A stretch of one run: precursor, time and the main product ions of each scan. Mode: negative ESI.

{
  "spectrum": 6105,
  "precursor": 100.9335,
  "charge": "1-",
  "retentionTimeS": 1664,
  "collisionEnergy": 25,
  "MZ": [100.933, 83.930, 56.066, 54.913],
  "height": [100, 7, 5, 5]
}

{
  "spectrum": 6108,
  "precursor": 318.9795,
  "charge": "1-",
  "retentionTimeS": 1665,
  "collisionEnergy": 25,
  "MZ": [318.980, 202.114, 202.108, 202.101, 202.079, 202.032, 168.989, 118.992],
  "height": [67, 3, 4, 10, 81, 2, 100, 41]
}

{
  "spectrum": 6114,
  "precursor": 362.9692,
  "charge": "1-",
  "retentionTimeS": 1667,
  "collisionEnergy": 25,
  "MZ": [319.984, 318.980, 202.107, 202.101, 202.079, 202.050, 168.989, 118.992],
  "height": [2, 22, 4, 10, 100, 8, 30, 12]
}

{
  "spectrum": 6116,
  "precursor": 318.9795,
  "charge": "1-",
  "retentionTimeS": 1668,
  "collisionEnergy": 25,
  "MZ": [318.980, 202.115, 202.101, 202.096, 202.079, 169.993, 168.989, 118.992],
  "height": [55, 5, 15, 28, 100, 3, 68, 27]
}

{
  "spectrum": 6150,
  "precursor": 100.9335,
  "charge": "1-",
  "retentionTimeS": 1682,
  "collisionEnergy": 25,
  "MZ": [100.933, 83.930, 79.074, 65.077],
  "height": [100, 12, 4, 4]
}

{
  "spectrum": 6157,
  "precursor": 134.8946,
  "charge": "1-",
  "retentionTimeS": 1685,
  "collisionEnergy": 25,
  "MZ": [134.894, 115.840, 114.886, 73.023, 52.923],
  "height": [100, 3, 3, 3, 3]
}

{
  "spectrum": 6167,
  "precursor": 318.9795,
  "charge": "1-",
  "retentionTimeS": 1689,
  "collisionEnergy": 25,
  "MZ": [318.980, 202.887, 202.114, 202.107, 202.101, 202.079, 169.993, 168.989, 118.992],
  "height": [47, 2, 4, 5, 11, 100, 4, 88, 30]
}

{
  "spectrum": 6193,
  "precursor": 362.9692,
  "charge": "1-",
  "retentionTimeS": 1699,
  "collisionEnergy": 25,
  "MZ": [319.983, 318.980, 202.108, 202.101, 202.079, 168.989, 118.992],
  "height": [3, 43, 6, 10, 100, 38, 12]
}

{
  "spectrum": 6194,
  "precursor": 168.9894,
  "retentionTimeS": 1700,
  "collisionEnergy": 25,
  "MZ": [168.989, 140.751, 138.237, 97.026, 85.395, 81.098, 71.617, 69.605, 65.431, 55.801],
  "height": [100, 7, 7, 8, 8, 9, 7, 8, 8, 7]
}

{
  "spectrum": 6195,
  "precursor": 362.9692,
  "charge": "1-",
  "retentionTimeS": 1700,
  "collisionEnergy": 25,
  "MZ": [319.983, 318.980, 202.887, 202.114, 202.107, 202.101, 202.079, 168.989, 118.992],
  "height": [5, 48, 3, 4, 5, 11, 100, 37, 10]
}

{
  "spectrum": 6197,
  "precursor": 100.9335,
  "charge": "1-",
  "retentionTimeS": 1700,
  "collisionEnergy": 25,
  "MZ": [100.933, 83.930, 52.064],
  "height": [100, 7, 4]
}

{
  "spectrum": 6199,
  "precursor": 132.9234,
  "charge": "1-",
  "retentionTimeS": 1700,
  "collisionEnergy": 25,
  "MZ": [132.923, 115.920, 100.933],
  "height": [14, 100, 39]
}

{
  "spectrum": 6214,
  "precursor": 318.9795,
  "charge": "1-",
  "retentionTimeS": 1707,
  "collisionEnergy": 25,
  "MZ": [318.980, 202.887, 202.114, 202.107, 202.101, 202.079, 168.989, 118.992],
  "height": [52, 3, 3, 4, 9, 90, 100, 45]
}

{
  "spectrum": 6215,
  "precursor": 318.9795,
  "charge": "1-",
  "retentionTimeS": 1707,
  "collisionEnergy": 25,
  "MZ": [318.980, 202.886, 202.114, 202.108, 202.101, 202.079, 168.989, 118.992],
  "height": [38, 3, 5, 4, 12, 100, 53, 18]
}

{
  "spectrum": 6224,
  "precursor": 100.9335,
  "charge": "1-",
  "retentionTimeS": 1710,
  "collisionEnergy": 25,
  "MZ": [100.933, 94.917, 83.931, 78.089, 75.982, 70.027, 57.991],
  "height": [100, 3, 9, 3, 3, 3, 3]
}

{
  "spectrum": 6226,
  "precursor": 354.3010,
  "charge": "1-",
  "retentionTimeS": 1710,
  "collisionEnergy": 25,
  "MZ": [354.302, 202.887, 202.114, 202.101, 202.079, 202.050, 116.071],
  "height": [8, 3, 3, 10, 100, 7, 5]
}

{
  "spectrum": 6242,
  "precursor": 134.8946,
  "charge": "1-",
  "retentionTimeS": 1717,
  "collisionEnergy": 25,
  "MZ": [134.894, 112.883, 110.130, 56.916],
  "height": [100, 5, 6, 5]
}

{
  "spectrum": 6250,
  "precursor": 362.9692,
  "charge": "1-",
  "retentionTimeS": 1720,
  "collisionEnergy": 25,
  "MZ": [319.983, 318.980, 202.888, 202.107, 202.101, 202.079, 202.050, 202.044, 168.989, 118.992],
  "height": [3, 60, 3, 6, 11, 100, 4, 5, 74, 20]
}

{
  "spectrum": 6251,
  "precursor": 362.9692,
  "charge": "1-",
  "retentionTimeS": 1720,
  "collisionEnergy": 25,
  "MZ": [319.983, 318.980, 202.889, 202.120, 202.108, 202.101, 202.079, 202.044, 168.989, 118.992],
  "height": [2, 30, 3, 2, 6, 11, 100, 5, 33, 11]
}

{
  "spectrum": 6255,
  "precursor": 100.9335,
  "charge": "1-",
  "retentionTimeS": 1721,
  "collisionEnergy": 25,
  "MZ": [100.933, 83.931, 70.051],
  "height": [100, 10, 4]
}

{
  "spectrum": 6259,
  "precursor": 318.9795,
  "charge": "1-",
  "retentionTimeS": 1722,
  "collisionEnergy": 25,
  "MZ": [318.980, 202.108, 202.101, 202.079, 202.050, 202.043, 169.993, 168.989, 118.992],
  "height": [34, 3, 8, 77, 6, 3, 2, 100, 44]
}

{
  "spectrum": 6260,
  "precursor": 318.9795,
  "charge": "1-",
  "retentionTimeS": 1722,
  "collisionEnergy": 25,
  "MZ": [318.980, 202.888, 202.120, 202.108, 202.101, 202.079, 169.993, 168.989, 150.938, 118.992],
  "height": [45, 3, 2, 6, 12, 100, 5, 68, 2, 36]
}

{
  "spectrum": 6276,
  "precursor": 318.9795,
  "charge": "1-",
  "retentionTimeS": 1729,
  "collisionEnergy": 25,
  "MZ": [318.980, 202.107, 202.101, 202.079, 169.993, 168.989, 118.992],
  "height": [98, 3, 6, 59, 2, 100, 34]
}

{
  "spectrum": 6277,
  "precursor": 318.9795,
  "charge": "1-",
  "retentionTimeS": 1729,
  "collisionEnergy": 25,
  "MZ": [318.980, 202.889, 202.113, 202.108, 202.101, 202.079, 202.050, 169.993, 168.989, 118.992],
  "height": [30, 4, 3, 3, 10, 100, 7, 3, 80, 42]
}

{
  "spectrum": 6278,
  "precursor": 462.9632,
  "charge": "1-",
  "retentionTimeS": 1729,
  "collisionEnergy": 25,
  "MZ": [418.974, 218.986, 202.887, 202.107, 202.101, 202.079, 202.050, 202.044, 202.031, 201.071],
  "height": [4, 4, 4, 5, 9, 100, 6, 5, 3, 2]
}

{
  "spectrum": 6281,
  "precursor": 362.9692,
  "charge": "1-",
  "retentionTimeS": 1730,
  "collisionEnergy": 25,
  "MZ": [319.983, 318.980, 202.887, 202.108, 202.101, 202.079, 168.989, 118.992],
  "height": [2, 59, 2, 6, 9, 100, 62, 18]
}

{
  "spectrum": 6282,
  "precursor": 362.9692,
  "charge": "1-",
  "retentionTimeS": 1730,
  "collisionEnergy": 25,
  "MZ": [319.983, 318.980, 202.114, 202.107, 202.101, 202.079, 202.050, 202.045, 168.989, 118.992],
  "height": [3, 38, 3, 5, 10, 100, 5, 4, 34, 10]
}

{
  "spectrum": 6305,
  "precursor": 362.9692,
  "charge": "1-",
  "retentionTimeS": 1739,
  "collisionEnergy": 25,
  "MZ": [319.983, 318.980, 202.114, 202.107, 202.101, 202.079, 201.072, 168.989, 118.992],
  "height": [3, 46, 4, 6, 11, 100, 2, 61, 19]
}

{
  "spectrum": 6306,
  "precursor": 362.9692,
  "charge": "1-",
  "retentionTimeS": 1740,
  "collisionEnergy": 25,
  "MZ": [319.983, 318.980, 202.114, 202.108, 202.101, 202.079, 168.989, 118.992],
  "height": [5, 55, 5, 5, 9, 100, 38, 15]
}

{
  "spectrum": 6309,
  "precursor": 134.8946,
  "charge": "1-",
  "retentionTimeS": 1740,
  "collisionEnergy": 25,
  "MZ": [134.894, 120.991, 116.921, 99.925, 82.891, 74.939],
  "height": [100, 9, 15, 15, 9, 11]
}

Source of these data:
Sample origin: Homo sapiens
Acquired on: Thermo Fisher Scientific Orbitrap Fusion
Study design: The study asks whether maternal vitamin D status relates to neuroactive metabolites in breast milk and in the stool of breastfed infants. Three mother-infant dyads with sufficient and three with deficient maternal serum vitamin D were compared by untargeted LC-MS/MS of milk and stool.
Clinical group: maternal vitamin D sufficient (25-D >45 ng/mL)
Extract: methanol
Material: infant stool
Sample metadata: chromatography: Reversed phase; Phenomenex Luna C18 (100 mm x 1 mm, 3-micron, 100 angstrom Pore); vitamin d status: High
Project: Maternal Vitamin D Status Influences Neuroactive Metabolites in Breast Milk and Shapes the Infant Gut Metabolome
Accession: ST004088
